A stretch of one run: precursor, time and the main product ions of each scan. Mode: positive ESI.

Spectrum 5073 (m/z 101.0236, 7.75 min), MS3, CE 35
53.066 = 7109
65.551 = 7241
70.219 = 10000
73.029 = 6875
86.421 = 7798

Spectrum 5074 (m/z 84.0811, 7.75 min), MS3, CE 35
51.153 = 224
54.225 = 253
55.055 = 493
56.050 = 3315
82.066 = 740
84.081 = 10000

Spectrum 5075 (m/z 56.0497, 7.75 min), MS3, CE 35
51.490 = 10000
51.663 = 9707
54.213 = 9263

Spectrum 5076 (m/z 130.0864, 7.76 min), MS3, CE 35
78.138 = 9747
82.643 = 8798
99.313 = 10000

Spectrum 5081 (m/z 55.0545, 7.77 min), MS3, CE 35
51.954 = 7822
52.441 = 8647
52.760 = 10000

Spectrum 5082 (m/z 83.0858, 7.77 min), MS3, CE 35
51.425 = 4316
55.055 = 10000

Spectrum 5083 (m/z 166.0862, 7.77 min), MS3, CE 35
60.952 = 1614
96.081 = 2242
106.065 = 2096
107.074 = 3171
120.081 = 2688
124.077 = 10000
148.166 = 1357
148.189 = 1473

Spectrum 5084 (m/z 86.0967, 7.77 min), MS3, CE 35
55.704 = 9199
86.097 = 10000

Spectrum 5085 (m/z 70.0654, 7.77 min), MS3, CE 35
51.813 = 493
51.851 = 454
52.178 = 470
52.519 = 432
52.877 = 447
53.150 = 549
53.783 = 475
54.638 = 554
56.033 = 477
56.218 = 540
57.513 = 455
62.229 = 507
62.878 = 479
65.429 = 502
70.065 = 10000

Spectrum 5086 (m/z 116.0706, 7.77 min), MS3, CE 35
73.336 = 10000

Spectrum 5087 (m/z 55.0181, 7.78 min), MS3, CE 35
51.397 = 10000

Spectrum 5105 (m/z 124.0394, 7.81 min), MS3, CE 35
53.039 = 564
53.332 = 629
78.034 = 1716
80.050 = 4163
96.045 = 1050
114.084 = 519
124.039 = 10000

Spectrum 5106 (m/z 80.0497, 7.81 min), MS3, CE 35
50.473 = 228
53.039 = 1587
80.050 = 10000

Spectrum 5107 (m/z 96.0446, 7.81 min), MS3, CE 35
68.050 = 989
78.034 = 1887
80.276 = 526
96.044 = 10000

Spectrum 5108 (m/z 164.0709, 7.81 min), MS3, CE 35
84.921 = 4805
87.500 = 5239
91.054 = 6548
93.071 = 5098
108.081 = 10000
135.161 = 5308
148.168 = 8613
148.192 = 6040

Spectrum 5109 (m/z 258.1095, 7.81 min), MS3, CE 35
120.297 = 2820
131.294 = 2505
148.185 = 6465
158.027 = 3350
164.071 = 3350
178.291 = 10000

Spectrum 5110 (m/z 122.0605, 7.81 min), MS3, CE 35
108.389 = 10000
113.296 = 8936

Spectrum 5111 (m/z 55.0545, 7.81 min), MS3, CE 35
53.047 = 10000

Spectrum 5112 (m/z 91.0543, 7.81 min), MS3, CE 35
65.039 = 10000
66.069 = 9946
68.170 = 8804

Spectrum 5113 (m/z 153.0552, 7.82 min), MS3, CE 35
57.642 = 7603
63.815 = 7368
64.289 = 8130
66.993 = 7988
67.665 = 7729
70.026 = 8364
70.245 = 7773
76.510 = 7373
84.263 = 7964
92.804 = 7515
93.785 = 8687
93.798 = 9727
98.706 = 8076
114.183 = 7412
122.918 = 8438
129.292 = 7700
132.593 = 7690
135.043 = 10000

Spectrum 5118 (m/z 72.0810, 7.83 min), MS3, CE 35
55.055 = 2311
56.050 = 1152
57.058 = 3286
57.957 = 813
58.931 = 839
61.451 = 732
67.640 = 745
68.616 = 811
70.066 = 1759
72.081 = 10000

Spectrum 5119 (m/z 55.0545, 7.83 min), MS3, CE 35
52.834 = 10000

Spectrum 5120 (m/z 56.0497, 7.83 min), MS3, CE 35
55.004 = 5312
56.050 = 10000

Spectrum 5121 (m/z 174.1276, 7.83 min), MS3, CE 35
52.502 = 1675
73.434 = 1865
103.082 = 1667
146.096 = 4592
148.172 = 2383
174.127 = 10000

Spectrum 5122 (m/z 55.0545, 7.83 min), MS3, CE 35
51.478 = 8967
53.187 = 10000
53.297 = 9438

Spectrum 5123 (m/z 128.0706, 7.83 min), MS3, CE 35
55.055 = 10000
75.161 = 4590
82.066 = 8877
83.086 = 4834
85.025 = 4861
111.594 = 4463

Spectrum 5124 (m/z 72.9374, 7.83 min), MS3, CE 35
51.217 = 2488
51.517 = 3313
55.174 = 3298
55.935 = 3003
58.175 = 2771
58.615 = 2568
60.314 = 3066
60.447 = 2472
61.700 = 2644
64.062 = 2385
66.076 = 2742
66.246 = 2793
66.406 = 2520
70.690 = 3293
71.389 = 2559
72.938 = 10000

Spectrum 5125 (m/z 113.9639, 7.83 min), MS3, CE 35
50.882 = 3630
54.270 = 3467
54.867 = 3306
56.003 = 3281
58.758 = 3274
60.021 = 3442
66.395 = 3179
67.232 = 3955
72.938 = 10000
76.298 = 3772
77.690 = 3555
81.114 = 3577
87.649 = 3679
88.758 = 4368
92.122 = 3521
95.670 = 4053
105.295 = 3499
110.364 = 3672

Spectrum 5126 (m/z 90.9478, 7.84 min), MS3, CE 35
51.072 = 7071
51.373 = 8565
51.769 = 6855
57.380 = 7625
58.442 = 7103
58.729 = 8401
63.746 = 6538
63.818 = 8322
67.292 = 8744
69.705 = 7905
72.937 = 9968
73.370 = 9266
74.631 = 7335
79.278 = 8828
81.851 = 10000
85.884 = 7989
88.644 = 9615

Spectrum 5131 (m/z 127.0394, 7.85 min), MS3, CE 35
53.039 = 1030
89.615 = 507
109.029 = 710
127.039 = 10000

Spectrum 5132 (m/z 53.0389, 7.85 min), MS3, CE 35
51.023 = 10000

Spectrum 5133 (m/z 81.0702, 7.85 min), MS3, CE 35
53.039 = 10000
79.055 = 4519
81.070 = 4492

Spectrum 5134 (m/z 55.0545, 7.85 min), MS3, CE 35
50.873 = 9009
51.036 = 9215
53.377 = 10000

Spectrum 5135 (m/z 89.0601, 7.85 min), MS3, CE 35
50.625 = 7554
50.787 = 7144
53.031 = 7954
53.335 = 6704
53.954 = 10000
60.419 = 7456
61.232 = 7803
63.271 = 7656
65.660 = 7710
69.442 = 7876
73.265 = 8188
73.274 = 7349
74.663 = 6499
77.012 = 8647
86.441 = 7642

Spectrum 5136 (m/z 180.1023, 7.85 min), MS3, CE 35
59.160 = 1288
110.097 = 2235
120.081 = 4080
121.088 = 5225
131.449 = 1676
136.112 = 1465
138.092 = 2966
148.181 = 2700
178.272 = 10000
178.313 = 2430
180.104 = 2668

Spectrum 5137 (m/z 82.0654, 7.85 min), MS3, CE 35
55.055 = 10000
82.065 = 7715

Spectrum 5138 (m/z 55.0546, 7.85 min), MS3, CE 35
52.566 = 10000
52.859 = 8858

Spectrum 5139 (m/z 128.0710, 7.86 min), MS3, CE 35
57.335 = 7720
58.055 = 7661
66.404 = 8620
67.199 = 9075
79.678 = 8351
80.907 = 8376
81.801 = 10000
84.061 = 7637
87.326 = 7931
88.681 = 8885
94.450 = 7691
97.852 = 7882
99.503 = 8841
101.032 = 7784
106.465 = 9472
113.722 = 9183
117.539 = 8449
123.584 = 7686

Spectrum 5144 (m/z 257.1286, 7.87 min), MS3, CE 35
65.925 = 3386
114.030 = 3513
148.176 = 8589
178.260 = 5620
178.296 = 10000
227.248 = 3730
229.134 = 5386

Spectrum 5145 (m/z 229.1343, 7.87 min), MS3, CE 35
65.448 = 2012
104.510 = 2352
114.746 = 2017
148.181 = 5591
178.278 = 8467
201.140 = 8350
201.518 = 1982
214.105 = 2480
229.136 = 10000

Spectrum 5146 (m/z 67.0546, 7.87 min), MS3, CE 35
50.832 = 9858
53.208 = 8965
53.952 = 8818
55.606 = 8110
56.352 = 8164
56.936 = 9355
58.576 = 10000
59.251 = 9624
60.943 = 9580
62.114 = 8340
63.550 = 9512
63.689 = 8213
63.873 = 8354

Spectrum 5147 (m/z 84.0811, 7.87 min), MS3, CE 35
55.055 = 685
56.050 = 3835
67.054 = 305
67.107 = 250
67.681 = 283
74.627 = 243
82.065 = 532
84.081 = 10000

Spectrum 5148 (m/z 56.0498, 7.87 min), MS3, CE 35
50.852 = 9130
51.923 = 9958
52.052 = 10000

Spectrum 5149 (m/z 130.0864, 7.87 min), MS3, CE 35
57.501 = 10000
62.617 = 9224
68.442 = 7632

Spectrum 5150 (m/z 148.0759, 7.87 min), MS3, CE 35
50.963 = 252
77.038 = 648
79.054 = 765
80.050 = 356
91.054 = 836
93.070 = 2167
95.050 = 486
103.055 = 519
106.065 = 10000
107.037 = 458
120.081 = 1109
148.075 = 4036

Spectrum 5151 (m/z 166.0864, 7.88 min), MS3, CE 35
70.479 = 463
93.058 = 818
106.065 = 10000
107.073 = 3037
120.535 = 442
148.076 = 521
162.198 = 366
166.087 = 3259

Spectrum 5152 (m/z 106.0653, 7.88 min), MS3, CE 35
63.722 = 2223
66.149 = 2595
77.039 = 7153
79.054 = 6860
95.049 = 8193
106.066 = 10000

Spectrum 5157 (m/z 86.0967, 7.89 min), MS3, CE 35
50.200 = 4976
53.452 = 5039
53.462 = 5352
53.671 = 4570
54.797 = 6001
55.675 = 4336
56.803 = 4849
57.164 = 4824
61.955 = 4832
62.062 = 4915
63.472 = 4624
65.817 = 5088
69.026 = 5176
72.546 = 5386
74.062 = 5625
75.183 = 6128
75.837 = 4548
86.097 = 10000

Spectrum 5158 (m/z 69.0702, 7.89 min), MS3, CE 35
50.216 = 7873
52.184 = 8326
52.235 = 8109
53.045 = 8168
53.449 = 8833
53.806 = 8848
54.347 = 8636
59.101 = 9030
59.298 = 10000
59.774 = 9542
59.799 = 8080
62.997 = 8380
63.591 = 8971
65.672 = 8045

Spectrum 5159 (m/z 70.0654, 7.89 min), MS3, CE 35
51.492 = 480
52.150 = 464
54.467 = 453
56.795 = 671
57.677 = 645
58.545 = 485
58.732 = 586
63.161 = 523
65.471 = 513
65.822 = 461
66.252 = 542
70.065 = 10000

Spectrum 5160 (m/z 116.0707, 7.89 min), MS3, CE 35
50.079 = 6792
50.688 = 6904
52.795 = 7422
54.475 = 8013
65.745 = 6455
65.951 = 8716
72.156 = 7217
72.617 = 6963
72.871 = 6782
74.407 = 7788
77.491 = 6924
80.634 = 7090
80.831 = 6738
81.000 = 10000
85.625 = 7075
91.792 = 6860
100.556 = 6465
109.706 = 7324

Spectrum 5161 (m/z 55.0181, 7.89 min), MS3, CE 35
50.790 = 10000
53.359 = 8448

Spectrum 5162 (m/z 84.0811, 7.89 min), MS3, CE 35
62.308 = 9819
74.018 = 10000

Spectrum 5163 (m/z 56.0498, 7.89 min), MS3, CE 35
51.247 = 10000
53.104 = 8384
53.981 = 8569

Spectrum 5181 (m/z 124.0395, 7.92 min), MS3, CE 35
53.354 = 524
78.034 = 2766
78.812 = 527
80.050 = 5024
90.033 = 558
96.045 = 1198
102.309 = 580
124.039 = 10000

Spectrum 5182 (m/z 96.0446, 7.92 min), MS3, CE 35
68.050 = 579
78.034 = 1276
96.045 = 10000

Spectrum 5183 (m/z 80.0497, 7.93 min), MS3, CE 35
53.039 = 1891
64.915 = 276
80.050 = 10000

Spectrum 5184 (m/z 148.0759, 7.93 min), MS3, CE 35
120.748 = 10000
124.837 = 8545

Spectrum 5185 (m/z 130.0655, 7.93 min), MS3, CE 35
54.953 = 4700
77.984 = 4629
103.055 = 6260
125.612 = 4531
130.066 = 10000

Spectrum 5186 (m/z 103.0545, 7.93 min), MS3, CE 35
51.484 = 3582
56.912 = 3557
72.821 = 3259
75.390 = 3982
77.039 = 10000
103.054 = 6558

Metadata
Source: Homo sapiens
Mass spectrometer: Thermo Fusion Tribrid Orbitrap
Material: feces
Extract: 80% methanol with 0.1% formic acid
This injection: treatment: defined diet; chromatography: Reversed phase; BEH C18 column (2.1 × 100 mm, 1.7 µm particle size; )
Project: Global profiling for human feces
